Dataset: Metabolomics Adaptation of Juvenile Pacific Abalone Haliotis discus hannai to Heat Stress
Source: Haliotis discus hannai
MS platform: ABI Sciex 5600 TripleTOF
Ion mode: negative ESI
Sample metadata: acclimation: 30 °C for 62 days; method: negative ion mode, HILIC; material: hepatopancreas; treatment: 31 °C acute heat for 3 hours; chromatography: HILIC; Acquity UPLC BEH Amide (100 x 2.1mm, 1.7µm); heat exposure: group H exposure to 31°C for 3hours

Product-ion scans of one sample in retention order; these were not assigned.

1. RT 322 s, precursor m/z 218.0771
m/z (Th)      INTENSITY [%]
---------------------------
42.9843       29
59.0146       33
60.0185       33
61.9876       33
65.9993       29
68.0135       29
79.9572       67
95.9509       100
102.9529      33
110.0303      33
116.9581      33
150.0251      33
157.9856      33
171.9972      33

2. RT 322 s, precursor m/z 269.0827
m/z (Th)      INTENSITY [%]
---------------------------
45.9956       86
59.0146       100
61.9865       86
69.0372       86
73.0306       86
80.9643       86
82.9707       86
85.0703       86
86.9916       86
89.0059       100
149.0250      100
163.0652      100
167.0425      100
207.1330      100

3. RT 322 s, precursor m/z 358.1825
m/z (Th)      INTENSITY [%]
---------------------------
41.9996       50
59.0168       50
61.9887       50
78.9600       100
83.0514       43
88.0394       43
98.0269       43
108.0113      100
109.0155      50
129.0665      50
140.9876      50
154.0380      50
166.0921      50
322.1790      50

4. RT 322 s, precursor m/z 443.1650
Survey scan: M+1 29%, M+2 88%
m/z (Th)      INTENSITY [%]
---------------------------
42.0005       29
59.0157       100
61.9931       33
72.9946       33
82.9528       29
89.0205       29
109.0155      29
113.0236      67
141.0110      33
142.0609      67
202.0735      33
246.9676      33
365.2182      67
399.1611      33

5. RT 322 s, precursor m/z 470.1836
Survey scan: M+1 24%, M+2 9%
m/z (Th)      INTENSITY [%]
---------------------------
61.9887       100
95.9716       3
108.0098      2
113.0221      3
124.0114      3
135.0347      9
135.9819      3
142.0525      6
184.1072      3
203.0135      14
206.0079      3
247.0449      3
265.0450      11
410.2515      3

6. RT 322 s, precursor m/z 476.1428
m/z (Th)      INTENSITY [%]
---------------------------
61.9898       100
80.9669       50
135.0298      50
165.9907      100
167.0879      50
178.0241      50
181.0160      50
193.0903      50
207.0480      50
210.0495      50
225.0098      50
311.9722      50
371.0747      100
444.1234      100

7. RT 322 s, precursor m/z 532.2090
m/z (Th)      INTENSITY [%]
---------------------------
61.9887       14
63.9929       4
78.9213       10
79.9597       5
84.0095       4
116.0268      5
122.9760      10
124.0082      100
163.0203      5
179.0606      5
469.3033      10
472.1632      5
476.1167      5
488.1569      5

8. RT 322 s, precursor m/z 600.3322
m/z (Th)      INTENSITY [%]
---------------------------
61.9909       50
63.9614       43
73.0318       43
124.0082      50
179.0343      50
186.0630      50
205.0832      50
207.0460      50
242.0717      100
289.0453      50
300.1571      50
469.3124      50
556.3456      50
582.3038      100

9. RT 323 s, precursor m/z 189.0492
m/z (Th)      INTENSITY [%]
---------------------------
59.0157       86
59.9228       86
66.0084       86
71.0092       86
72.9886       86
82.9758       86
87.0086       100
109.0713      86
119.0127      86
126.8997      100

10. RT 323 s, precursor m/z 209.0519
m/z (Th)      INTENSITY [%]
---------------------------
41.0208       29
45.0041       29
61.9887       100
63.9603       33
68.0158       33
71.0127       33
75.0110       100
79.9559       67
85.0314       33
87.0086       67
112.0159      33
113.0057      33
124.0035      100
139.0238      67

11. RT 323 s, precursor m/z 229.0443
m/z (Th)      INTENSITY [%]
---------------------------
40.0216       29
46.0022       29
56.9951       33
60.9925       29
61.9909       33
79.9584       33
98.0241       33
102.0551      100
122.9682      33
125.0731      33
126.0273      33
131.0812      33
167.1424      67
211.1344      67

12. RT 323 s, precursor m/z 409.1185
m/z (Th)      INTENSITY [%]
---------------------------
59.0135       100
61.9887       50
75.0110       100
87.0112       100
101.0270      100
108.0156      50
110.0037      50
117.0219      50
124.0051      50
159.0259      50
166.0251      50
177.0411      50
179.0456      50
204.9725      50

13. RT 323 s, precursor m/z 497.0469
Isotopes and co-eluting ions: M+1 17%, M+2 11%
m/z (Th)      INTENSITY [%]
---------------------------
59.0157       50
61.9909       50
78.9613       50
114.0223      100
125.0212      50
126.9044      50
152.9759      50
171.0070      100
205.0650      50
344.0962      50
353.2091      50
404.9743      50
409.0796      50
422.9810      100

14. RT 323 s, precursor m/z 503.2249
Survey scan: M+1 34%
m/z (Th)      INTENSITY [%]
---------------------------
61.9853       25
72.9958       6
100.0407      13
113.0251      6
140.0381      13
156.0240      6
181.0500      6
190.0134      13
216.0533      19
218.0076      6
239.0094      6
275.0859      100
371.1369      6
497.0365      13

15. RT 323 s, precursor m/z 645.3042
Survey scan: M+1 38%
m/z (Th)      INTENSITY [%]
---------------------------
61.9920       67
108.0040      33
108.9891      29
141.0210      29
181.0614      29
192.0080      29
216.0553      33
481.1804      67
499.1944      33
536.1926      33
565.1307      33
571.3045      33
582.3817      100
627.2579      67

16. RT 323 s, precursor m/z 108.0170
m/z (Th)      INTENSITY [%]
---------------------------
63.9636       100

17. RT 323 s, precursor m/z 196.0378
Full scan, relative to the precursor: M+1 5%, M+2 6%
m/z (Th)      INTENSITY [%]
---------------------------
79.9559       100
80.9618       2
106.9797      2
108.9979      6
124.0051      72
152.0440      2

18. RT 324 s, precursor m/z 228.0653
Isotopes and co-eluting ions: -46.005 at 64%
m/z (Th)      INTENSITY [%]
---------------------------
42.0005       9
59.0157       18
63.9906       8
70.0379       8
79.9597       27
80.9631       18
83.0527       8
98.0046       8
124.0051      100
135.9573      9
138.0298      18
140.0797      9
167.1333      9
211.1304      9

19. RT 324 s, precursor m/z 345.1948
m/z (Th)      INTENSITY [%]
---------------------------
59.0168       33
71.0115       33
73.0318       33
86.0257       33
88.0394       67
101.0284      33
103.0070      33
108.0069      33
115.0450      33
124.0020      33
127.0548      33
138.0397      67
163.0203      100
181.0462      67

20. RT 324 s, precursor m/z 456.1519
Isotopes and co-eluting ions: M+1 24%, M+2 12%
m/z (Th)      INTENSITY [%]
---------------------------
63.9591       3
95.9743       6
109.0404      6
110.0185      3
124.0114      3
125.0401      6
127.0390      3
169.0573      3
170.0729      3
188.9997      100
200.0470      3
207.0035      6
216.0347      3
251.0367      14

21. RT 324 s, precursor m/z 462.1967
m/z (Th)      INTENSITY [%]
---------------------------
61.9898       25
63.9625       25
72.9910       25
96.9598       25
108.0171      100
109.0111      25
119.0341      25
124.0145      25
130.0439      50
149.0455      25
154.0502      50
189.0074      25
248.0775      25
249.0213      25

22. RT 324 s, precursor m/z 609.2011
m/z (Th)      INTENSITY [%]
---------------------------
108.0127      50
122.9791      100
124.0020      100
142.0525      100
161.0437      50
202.0596      43
207.0561      43
211.0711      43
223.0159      43
246.9786      43
251.0723      43
252.0843      43
253.0267      43
299.0114      50

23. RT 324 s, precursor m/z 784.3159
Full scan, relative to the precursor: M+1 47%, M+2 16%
m/z (Th)      INTENSITY [%]
---------------------------
45.9965       21
61.9898       100
63.0632       21
95.0144       21
108.0113      21
181.0349      25
224.9845      21
227.0994      21
357.1925      21
382.0781      21
441.0281      21
482.1982      25
609.1381      50
609.2733      25

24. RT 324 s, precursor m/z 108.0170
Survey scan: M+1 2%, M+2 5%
m/z (Th)      INTENSITY [%]
---------------------------
63.9637       100

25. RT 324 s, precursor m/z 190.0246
m/z (Th)      INTENSITY [%]
---------------------------
41.9951       13
59.0168       13
62.9885       13
63.9626       100
64.9690       15
67.0205       13
68.0297       15
70.0286       30
73.0271       13
74.0248       13
86.0231       13
119.0297      15
130.0793      15
138.0481      15

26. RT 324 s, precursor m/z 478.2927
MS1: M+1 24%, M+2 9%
m/z (Th)      INTENSITY [%]
---------------------------
63.9626       12
64.9702       2
70.0274       2
79.9547       2
108.0114      100
124.0068      4
130.0312      2
146.0873      4
147.0809      4
148.0814      2
200.0472      4
251.0704      4
277.1247      10
279.1144      10

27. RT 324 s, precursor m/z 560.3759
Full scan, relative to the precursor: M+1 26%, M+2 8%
m/z (Th)      INTENSITY [%]
---------------------------
63.9626       16
108.0128      100

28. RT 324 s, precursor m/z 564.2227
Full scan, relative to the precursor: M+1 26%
m/z (Th)      INTENSITY [%]
---------------------------
61.9887       11
63.9637       4
101.0229      8
108.0114      100
124.0115      8
138.0349      4
145.0446      4
181.0483      8
231.0857      4
236.0619      4
251.0726      4
377.1418      4
438.1528      4
546.2593      4

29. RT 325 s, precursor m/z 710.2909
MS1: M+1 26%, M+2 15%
m/z (Th)      INTENSITY [%]
---------------------------
108.0143      100
124.0083      25
309.1023      25
377.1172      25
448.1726      25
455.1672      25
497.2000      50
502.9634      21
513.1788      21
519.9276      21
520.3378      21
526.1948      21
583.2203      25
692.1922      25

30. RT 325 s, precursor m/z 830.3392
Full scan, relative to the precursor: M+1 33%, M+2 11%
m/z (Th)      INTENSITY [%]
---------------------------
63.9626       9
108.0128      39
305.1201      4
377.1200      4
378.1605      4
425.1692      17
481.1870      100
523.2140      4
541.2194      21
559.2336      23
601.2254      21
620.2635      4
643.2180      4
703.2540      4

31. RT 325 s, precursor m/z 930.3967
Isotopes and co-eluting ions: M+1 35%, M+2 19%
m/z (Th)      INTENSITY [%]
---------------------------
57.0323       50
63.9603       25
108.0099      100
145.0480      50
161.0510      50
193.0709      25
251.0704      25
321.1183      100
481.1808      50
515.1896      50
547.2188      50
675.2637      75
821.3259      75
830.3073      75

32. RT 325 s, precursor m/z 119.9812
m/z (Th)      INTENSITY [%]
---------------------------
59.0136       100
60.0207       59
79.9572       76
80.8961       3

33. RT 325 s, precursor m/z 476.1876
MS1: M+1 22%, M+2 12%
m/z (Th)      INTENSITY [%]
---------------------------
87.0572       2
127.0296      4
130.0327      7
146.0822      15
147.0553      7
154.0434      19
184.1073      4
198.0388      7
200.0452      43
217.1206      40
243.1378      4
275.1024      11
277.1200      100
388.2313      4

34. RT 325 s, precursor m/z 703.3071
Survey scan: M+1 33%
m/z (Th)      INTENSITY [%]
---------------------------
108.0143      16
129.0539      8
142.0493      32
202.0717      100
251.0770      70
273.1294      8
323.1359      8
329.1150      8
389.1539      8
407.1608      8
475.1792      8
481.1869      8
643.0610      8
659.2299      8

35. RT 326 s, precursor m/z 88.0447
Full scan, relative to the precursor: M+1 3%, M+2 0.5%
m/z (Th)      INTENSITY [%]
---------------------------
41.0074       14
41.9987       14
44.9984       49
70.0297       14
71.0187       16
72.0110       14
88.0407       100

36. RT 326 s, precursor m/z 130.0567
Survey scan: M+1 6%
m/z (Th)      INTENSITY [%]
---------------------------
41.9987       100
55.0190       50
57.0312       43
66.0381       50
68.0518       50
69.0349       43
70.0274       43
71.0151       43
82.0275       43
84.0469       50
86.0283       43
88.0421       43
128.0294      50

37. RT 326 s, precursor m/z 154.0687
m/z (Th)      INTENSITY [%]
---------------------------
41.0011       25
41.9996       25
45.9927       50
61.9898       21
66.0324       21
70.0191       21
79.9635       25
80.9657       100
82.0313       21
83.0527       21
85.0030       50
112.0085      25
123.0181      25
126.9932      25

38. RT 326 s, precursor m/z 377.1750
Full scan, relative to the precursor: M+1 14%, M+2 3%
m/z (Th)      INTENSITY [%]
---------------------------
61.9865       2
87.0074       100
98.0617       26
100.0407      7
126.0574      3
144.0646      19
170.0455      23

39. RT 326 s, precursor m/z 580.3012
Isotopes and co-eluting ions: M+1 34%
m/z (Th)      INTENSITY [%]
---------------------------
61.9898       33
87.0100       33
108.0143      100
114.0194      33
116.0314      33
122.9792      33
124.0052      100
126.9013      33
160.0573      67
199.1081      100
213.1179      33
230.0571      33
251.0725      33
252.0845      33

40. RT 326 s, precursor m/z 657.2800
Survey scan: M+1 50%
m/z (Th)      INTENSITY [%]
---------------------------
61.9865       100
108.0113      12
124.0083      12
142.0493      23
202.0757      12
274.0801      10
282.1229      10
290.1144      12
411.0150      12
537.1925      12
580.2881      23
595.4194      12
613.2763      12
639.2748      12

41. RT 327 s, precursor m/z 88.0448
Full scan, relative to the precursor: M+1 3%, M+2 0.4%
m/z (Th)      INTENSITY [%]
---------------------------
40.0217       100
41.0038       86
42.0397       100
45.0022       86
72.0074       86
86.0244       86

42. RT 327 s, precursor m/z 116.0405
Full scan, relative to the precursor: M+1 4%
m/z (Th)      INTENSITY [%]
---------------------------
42.0023       100
44.0103       86
59.0103       100
60.0175       86
70.0309       86
83.9284       86

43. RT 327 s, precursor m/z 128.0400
m/z (Th)      INTENSITY [%]
---------------------------
68.0147       29
72.0086       29
86.0218       29
88.0394       100

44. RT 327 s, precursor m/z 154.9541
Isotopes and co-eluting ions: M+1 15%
m/z (Th)      INTENSITY [%]
---------------------------
59.0136       100
68.0251       2
76.9698       14
84.9926       2
94.9830       4
136.9391      2

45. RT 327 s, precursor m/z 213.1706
m/z (Th)      INTENSITY [%]
---------------------------
41.9969       100
59.0157       50
72.0086       43
78.9638       100
81.0339       43
83.0501       43
86.0596       43
96.0267       43
113.0132      43
124.0412      43
140.0315      100
150.9734      50
152.9882      100
154.0294      50

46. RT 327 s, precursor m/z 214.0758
m/z (Th)      INTENSITY [%]
---------------------------
42.0005       33
57.9743       33
72.0146       33
80.0477       67
81.0377       33
83.0527       33
86.0583       33
107.0597      33
110.9906      33
126.0227      100
127.0407      33
130.0856      100
134.0080      33
197.0393      67

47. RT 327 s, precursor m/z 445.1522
m/z (Th)      INTENSITY [%]
---------------------------
61.9887       100
102.0566      7
114.9998      3
128.0405      7
155.0531      3
179.0927      3
197.0176      3
223.0202      3
224.0729      3
241.0715      3
326.1973      7
367.2274      3
369.0609      3
385.2466      7

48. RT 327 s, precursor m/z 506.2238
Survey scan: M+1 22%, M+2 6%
m/z (Th)      INTENSITY [%]
---------------------------
59.0125       7
61.9865       14
71.0128       7
72.9958       20
89.0285       7
100.0407      14
113.0192      20
122.9729      14
124.0130      7
133.0142      61
144.0696      7
154.0486      7
216.0513      59
234.0624      100

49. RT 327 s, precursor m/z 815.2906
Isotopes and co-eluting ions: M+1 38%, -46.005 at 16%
m/z (Th)      INTENSITY [%]
---------------------------
133.0094      43
181.0482      43
193.0631      43
216.0389      50
219.0464      43
226.0673      43
246.9744      43
266.0230      43
286.0691      43
296.0640      43
298.3535      43
317.1992      43
470.2813      50
506.1894      100

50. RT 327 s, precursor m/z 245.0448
m/z (Th)      INTENSITY [%]
---------------------------
42.0014       8
59.0136       23
60.9959       15
61.9865       8
78.9614       8
79.9585       23
80.9670       38
82.9747       15
85.0251       8
87.0048       8
94.9803       100
136.9951      15
138.9478      15
227.0235      23

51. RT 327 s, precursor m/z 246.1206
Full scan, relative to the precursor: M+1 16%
m/z (Th)      INTENSITY [%]
---------------------------
42.0005       50
59.0169       25
61.9876       25
72.0039       25
73.0427       50
80.9670       25
87.0546       25
88.0382       50
94.9817       25
109.0406      25
127.0487      75
140.0832      100
145.0666      50
184.0769      50

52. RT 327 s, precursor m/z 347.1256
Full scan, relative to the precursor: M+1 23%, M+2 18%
m/z (Th)      INTENSITY [%]
---------------------------
59.0158       100
61.9910       67
83.0489       33
89.0246       67
113.0357      33
124.0100      100
136.0755      33
143.0325      33
149.0303      100
166.0235      33
201.0284      33
203.0298      33
248.9662      67
251.0771      67

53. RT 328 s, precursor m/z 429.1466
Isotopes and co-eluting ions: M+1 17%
m/z (Th)      INTENSITY [%]
---------------------------
92.0248       4
135.0316      100
351.2315      3

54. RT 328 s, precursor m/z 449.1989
m/z (Th)      INTENSITY [%]
---------------------------
59.0179       8
61.9865       16
73.0283       16
78.9189       16
124.0366      16
132.0679      25
133.0484      16
135.0316      100
174.0826      16
225.0860      25
257.1208      16
386.2266      16
391.1666      16
405.1785      16

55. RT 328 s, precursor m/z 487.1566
m/z (Th)      INTENSITY [%]
---------------------------
59.0115       33
61.9898       100
84.0457       33
96.0047       33
113.0252      33
119.9745      33
126.0574      33
141.0178      67
146.0466      67
152.9970      100
175.0760      100
395.0898      67
425.1404      67
449.1848      67

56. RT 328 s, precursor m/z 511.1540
m/z (Th)      INTENSITY [%]
---------------------------
59.0136       16
61.9876       6
80.9189       3
135.0284      73
141.0145      3
155.0393      3
157.0158      3
286.9708      6
289.0648      13
349.0621      6
366.1673      6
429.1252      29
451.1020      67
451.3259      100

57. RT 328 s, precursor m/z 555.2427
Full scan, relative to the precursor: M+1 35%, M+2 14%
m/z (Th)      INTENSITY [%]
---------------------------
61.9887       100
124.0053      40
135.0300      20
141.0212      20
243.1051      20
246.9812      60
286.9731      40
289.0600      20
308.9715      20
315.0157      20
328.9852      60
368.9802      40
410.9782      20
451.3318      80

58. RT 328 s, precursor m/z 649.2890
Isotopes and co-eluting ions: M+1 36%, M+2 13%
m/z (Th)      INTENSITY [%]
---------------------------
183.0735      100
195.9973      86
197.0414      86
216.1011      86
223.0204      86
225.1682      86
235.0806      100
246.0302      86
251.0638      100
328.1471      100
339.7726      86
421.1223      100
428.1040      100
605.2916      100

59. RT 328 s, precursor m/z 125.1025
m/z (Th)      INTENSITY [%]
---------------------------
41.0056       100
79.9598       100
80.9543       100

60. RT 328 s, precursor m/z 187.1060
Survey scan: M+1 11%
m/z (Th)      INTENSITY [%]
---------------------------
55.0191       29
56.9909       29
58.0289       33
59.0136       67
80.0264       29
82.9644       29
91.0286       29
95.0474       29
97.0651       67
98.0228       29
101.0709      29
125.0968      100
145.0988      67
169.0868      33
